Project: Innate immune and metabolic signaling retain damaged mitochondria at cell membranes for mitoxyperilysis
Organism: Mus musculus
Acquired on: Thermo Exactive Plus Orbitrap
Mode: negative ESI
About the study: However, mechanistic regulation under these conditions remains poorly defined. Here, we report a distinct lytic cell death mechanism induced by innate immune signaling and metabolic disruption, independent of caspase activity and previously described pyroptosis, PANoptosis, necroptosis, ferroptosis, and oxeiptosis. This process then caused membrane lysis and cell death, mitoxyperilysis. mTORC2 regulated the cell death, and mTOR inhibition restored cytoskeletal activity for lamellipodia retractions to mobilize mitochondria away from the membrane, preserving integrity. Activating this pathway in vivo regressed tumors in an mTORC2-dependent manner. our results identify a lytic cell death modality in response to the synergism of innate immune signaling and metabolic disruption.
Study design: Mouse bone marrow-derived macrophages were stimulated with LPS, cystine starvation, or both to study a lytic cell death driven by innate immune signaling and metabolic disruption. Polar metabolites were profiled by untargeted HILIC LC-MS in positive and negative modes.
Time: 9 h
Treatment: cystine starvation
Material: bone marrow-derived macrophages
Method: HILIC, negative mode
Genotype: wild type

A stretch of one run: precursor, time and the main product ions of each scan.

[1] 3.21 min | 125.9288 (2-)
m/z	Rel. Int.
125.9289	100
134.2861	2
131.3197	1
53.8734	1

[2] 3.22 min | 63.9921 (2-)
m/z	Rel. Int.
63.9921	100
63.9620	2

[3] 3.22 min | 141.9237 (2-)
m/z	Rel. Int.
99.9258	100
109.9340	79
141.9240	42

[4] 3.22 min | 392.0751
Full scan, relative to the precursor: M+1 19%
m/z	Rel. Int.
307.0977	100
161.0246	54
250.0635	17
382.2207	3
159.0303	3

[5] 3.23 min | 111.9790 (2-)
m/z	Rel. Int.
111.9793	100
111.9752	69
79.9571	9
80.9565	7
91.6321	3
91.6346	2
119.2417	1
108.4271	1
124.1291	1
100.3758	1
54.1601	1
66.3830	1
61.4802	1
65.2557	1
52.5730	1
62.7448	1

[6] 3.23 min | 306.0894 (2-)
m/z	Rel. Int.
161.0244	100
250.0635	57
57.0339	10
289.1501	10
94.5682	9
309.5202	9
198.9744	9
192.2890	9
298.8178	9
110.2444	9
82.5078	9
130.7307	9
66.7017	8
198.7760	8
82.8548	8
200.9210	8
62.1586	8
66.8654	7
89.3445	7
50.0775	7
76.8857	7
50.3795	6

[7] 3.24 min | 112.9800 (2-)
m/z	Rel. Int.
112.9800	100
68.9954	60
81.9529	50
97.9481	8
82.9608	7
97.9565	3

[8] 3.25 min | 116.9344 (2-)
m/z	Rel. Int.
116.9343	100
99.9258	48

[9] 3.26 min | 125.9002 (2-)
m/z	Rel. Int.
125.8999	100
91.6340	1
63.7162	1
78.0683	1
109.8561	1

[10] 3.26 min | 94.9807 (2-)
m/z	Rel. Int.
94.9808	100
79.9571	27
92.6830	1
112.7549	1
99.2366	1

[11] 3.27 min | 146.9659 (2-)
m/z	Rel. Int.
61.9879	100

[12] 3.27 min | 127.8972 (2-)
m/z	Rel. Int.
127.8974	100
91.6336	9
91.6310	2
99.5250	2
96.8980	2
85.9957	2
63.2726	2
58.7900	2
59.1868	1
64.9692	1
68.6894	1
51.2355	1
61.8645	1
60.0917	1

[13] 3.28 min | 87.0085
m/z	Rel. Int.
87.0086	100
51.9924	37
63.0262	36
74.2960	35
52.8521	33
70.7491	33
74.3880	33
54.7362	31

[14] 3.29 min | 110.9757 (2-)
m/z	Rel. Int.
110.9758	100
79.9571	9
95.9523	2
80.9650	1

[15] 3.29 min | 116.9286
m/z	Rel. Int.
116.9286	100
99.9258	11

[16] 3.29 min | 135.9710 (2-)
m/z	Rel. Int.
135.9711	100
80.9650	6
109.9421	5
105.9604	2

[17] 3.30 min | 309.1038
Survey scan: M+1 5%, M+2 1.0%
m/z	Rel. Int.
309.1038	100
252.0695	76
162.0279	65
161.0246	50
163.0291	45
251.0668	24
57.0340	18
250.0635	10
58.0373	7
225.0823	4

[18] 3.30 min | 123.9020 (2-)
m/z	Rel. Int.
123.9021	100
123.9341	2

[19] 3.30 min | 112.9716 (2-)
m/z	Rel. Int.
112.9717	100
68.9953	12
81.9529	8
97.9481	3
82.9607	2

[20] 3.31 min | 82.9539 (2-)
m/z	Rel. Int.
82.9539	100
66.9587	5
73.2727	1
76.0521	1
55.4732	1
64.9274	1
53.7328	1
87.8829	1
74.0838	1
50.2828	1
71.9638	1
73.2530	1

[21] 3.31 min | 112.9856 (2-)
m/z	Rel. Int.
68.9953	100
81.9529	76
97.9480	8
82.9607	7
129.1251	5
107.1854	4

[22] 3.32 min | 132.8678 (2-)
m/z	Rel. Int.
132.8679	100
130.0101	3
106.5965	2
67.7289	2
97.8196	2
64.4915	2
75.3524	2
65.6722	2
66.3560	2
56.4306	2
61.0334	2

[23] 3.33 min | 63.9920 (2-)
m/z	Rel. Int.
63.9921	100
63.9620	1

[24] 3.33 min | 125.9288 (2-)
m/z	Rel. Int.
125.9290	100
91.6320	4
139.2150	2
91.6348	2
98.0777	2
88.3755	2

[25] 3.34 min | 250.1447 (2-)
m/z	Rel. Int.
250.1449	100

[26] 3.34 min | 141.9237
m/z	Rel. Int.
99.9259	100
109.9340	70
141.9239	33

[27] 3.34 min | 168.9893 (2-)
m/z	Rel. Int.
168.9897	100
134.8655	14
153.5315	12
110.9757	12
92.7578	12
52.5005	11
117.0401	10
76.1713	10
65.8234	10
97.0657	10
136.8414	10
76.6361	10
113.0455	10
105.4827	10
51.8198	9
94.7713	9
71.2017	9
66.7174	8
51.8825	8
54.5082	8
63.5997	8
51.8536	8
56.1469	8

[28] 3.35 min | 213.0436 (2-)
m/z	Rel. Int.
213.0440	100
96.9600	34
158.2983	3
197.4958	3
157.8990	3
147.8234	3
119.7106	3
70.8753	3
175.7102	2
185.1612	2
211.4522	2
107.0144	2
102.6705	2
56.9145	2
91.6326	2
67.2959	2
105.3837	2
65.0942	2
51.1823	2
77.7585	2
51.0996	2

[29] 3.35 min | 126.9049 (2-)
m/z	Rel. Int.
126.9051	100
108.9023	2
106.1161	2
116.0598	2
128.5727	2
109.7023	2
58.7171	2
73.3130	2
92.4833	2
56.3642	2
63.3424	2
75.2228	2
66.4037	2
61.7536	2

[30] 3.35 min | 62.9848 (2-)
m/z	Rel. Int.
62.9849	100
62.9921	35

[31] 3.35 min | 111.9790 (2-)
m/z	Rel. Int.
111.9793	100
111.9752	80
79.9571	10
80.9566	5
80.3309	2
65.6823	2
80.8892	2
60.7543	2
67.3354	2
56.6702	2
51.3989	1
56.7594	1
50.4797	1
50.4302	1
59.6079	1

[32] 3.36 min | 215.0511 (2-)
m/z	Rel. Int.
215.0515	100
232.6343	3
208.8076	3
203.6294	3
143.5327	3
129.5860	3
167.1144	3
123.1469	3
205.0600	3
180.0264	3
149.7001	3
177.7947	3
187.0354	3
149.3490	3
195.4641	3
50.8201	3
77.8954	3
97.3500	3
111.9252	3
83.4109	3
157.3230	3
101.8959	3
95.3907	3
189.7219	3
161.8962	3
106.0559	3
117.5787	3
71.8101	2

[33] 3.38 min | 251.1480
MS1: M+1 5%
m/z	Rel. Int.
251.1484	100

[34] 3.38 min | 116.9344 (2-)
m/z	Rel. Int.
116.9343	100
99.9258	54

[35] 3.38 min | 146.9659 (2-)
m/z	Rel. Int.
61.9879	100
146.9660	3

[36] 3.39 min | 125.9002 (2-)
m/z	Rel. Int.
125.8999	100
91.6336	1
64.2078	1
75.5890	1
101.3250	1
70.9433	1
93.4971	1
91.5672	1
56.8843	1

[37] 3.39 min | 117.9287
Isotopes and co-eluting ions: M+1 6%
m/z	Rel. Int.
117.9288	100
100.9260	8
52.0331	1

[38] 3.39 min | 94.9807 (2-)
m/z	Rel. Int.
94.9808	100
79.9571	28
81.4926	1
83.3395	1
55.8195	1
67.8495	1

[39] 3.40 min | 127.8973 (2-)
m/z	Rel. Int.
127.8974	100
123.7000	3
96.6772	3
134.7007	2
51.9344	2
77.2462	2
106.3834	2
99.1806	2
131.9328	2
136.3365	2
115.3438	2
94.3422	2
94.2019	2
83.9112	2
87.8368	2
60.0265	2
82.1508	2
57.5230	2
63.8211	2
54.4075	2
58.8829	2

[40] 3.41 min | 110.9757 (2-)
m/z	Rel. Int.
110.9758	100
79.9571	9
95.9523	2
80.9650	2

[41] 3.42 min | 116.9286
m/z	Rel. Int.
116.9286	100
99.9258	10
73.0291	1

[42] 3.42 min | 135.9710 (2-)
m/z	Rel. Int.
135.9711	100
80.9649	6
109.9421	6
105.9604	2

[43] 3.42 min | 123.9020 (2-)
m/z	Rel. Int.
123.9021	100
123.9344	1

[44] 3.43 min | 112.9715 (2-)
m/z	Rel. Int.
112.9716	100
68.9954	13
81.9529	7
97.9481	1
82.9608	1
92.9507	1
58.4721	1
97.0311	1

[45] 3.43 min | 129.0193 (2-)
m/z	Rel. Int.
85.0293	100
129.0194	18
122.1374	5
97.3387	5
131.1730	4
51.2417	4
100.7646	4
80.5302	4
66.5825	4
53.9173	4
56.2770	4
51.7951	4
58.7594	4
61.5181	4
94.1976	4

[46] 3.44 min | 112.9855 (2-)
m/z	Rel. Int.
68.9953	100
81.9529	55
97.9481	9
82.9608	6
102.8910	5
81.1468	5
91.1713	4
83.4893	4
66.9910	4
69.0214	4
86.2868	4
72.0500	4
127.8443	4
52.0852	4
76.9374	4
116.9374	4
96.6011	4
68.0960	4
86.9881	4
53.8845	4
102.1848	4

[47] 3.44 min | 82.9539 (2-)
m/z	Rel. Int.
82.9539	100
67.7597	1
70.3253	1
68.2074	1
75.0789	1
89.3641	1
74.1855	1
58.2962	1
69.6427	1
56.4162	1

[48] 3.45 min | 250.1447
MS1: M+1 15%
m/z	Rel. Int.
250.1449	100

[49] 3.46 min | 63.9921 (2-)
m/z	Rel. Int.
63.9921	100
63.9620	1

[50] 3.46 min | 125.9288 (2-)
m/z	Rel. Int.
125.8999	100
125.9290	37

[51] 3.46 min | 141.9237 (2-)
m/z	Rel. Int.
99.9259	100
109.9340	69
141.9238	30
